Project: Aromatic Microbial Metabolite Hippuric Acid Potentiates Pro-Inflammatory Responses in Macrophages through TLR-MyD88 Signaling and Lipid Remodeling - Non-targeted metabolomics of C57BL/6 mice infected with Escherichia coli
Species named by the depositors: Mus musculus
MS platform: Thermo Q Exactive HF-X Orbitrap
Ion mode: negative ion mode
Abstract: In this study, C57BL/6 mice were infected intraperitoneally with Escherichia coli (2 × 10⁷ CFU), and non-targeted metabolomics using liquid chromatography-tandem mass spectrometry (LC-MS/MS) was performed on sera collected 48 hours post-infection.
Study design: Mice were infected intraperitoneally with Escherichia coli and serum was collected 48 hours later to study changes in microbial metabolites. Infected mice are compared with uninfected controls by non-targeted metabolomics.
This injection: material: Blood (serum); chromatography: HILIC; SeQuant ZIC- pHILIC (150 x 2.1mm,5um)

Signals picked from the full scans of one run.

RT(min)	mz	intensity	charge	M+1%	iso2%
16.82	101.0608	5.0e6	-	-	-
16.82	87.0451	4.0e6	-	-	-
16.82	93.0013	1.2e6	-	-	-
16.82	416.8669	1.0e6	-	-	-
16.82	258.9132	7.1e5	-	-	-
16.82	236.9313	4.8e5	-	-	-
16.82	174.9624	3.9e5	-	-	-
16.82	438.8488	3.0e5	-	-	-
16.82	324.8850	1.6e5	-	-	-
16.82	636.7957	1.4e5	-	-	-
16.82	265.1481	1.2e5	-	-	-
16.82	494.8446	1.1e5	-	-	-
16.82	427.8577	9.9e4	-	-	-
16.82	178.9033	9.2e4	-	-	-
16.83	218.9207	7.7e5	-	-	-
16.83	592.8316	5.5e5	-	-	-
16.83	174.9602	4.0e5	-	-	-
16.83	418.8432	1.1e5	-	-	-
16.85	121.0295	4.7e6	-	-	-
16.85	116.9285	2.0e6	-	-	-
16.85	658.8314	1.1e5	-	-	-
16.85	156.9421	1.1e5	-	-	-
16.87	171.1391	2.0e6	-	-	-
16.87	394.8848	1.7e6	-	-	-
16.89	94.9806	5.4e6	-	-	-
16.89	93.0346	5.3e6	-	-	-
16.89	647.8408	1.0e5	-	-	-
16.89	790.7780	9.3e4	-	-	-
16.93	89.0244	1.1e6	-	-	-
16.95	78.9591	1.2e6	-	-	-
16.97	129.0921	2.6e6	-	-	-
16.99	436.8410	1.9e5	-	-	-
16.99	559.8580	1.1e5	-	-	-
17.00	194.9059	2.2e6	-	-	-
17.00	89.0245	1.2e6	-	-	-
17.00	570.8493	9.6e5	-	-	-
17.00	191.0198	4.5e5	-	-	-
17.00	768.7971	1.7e5	-	-	-
17.02	101.0608	5.5e6	-	-	-
17.02	84.0091	2.4e6	-	-	-
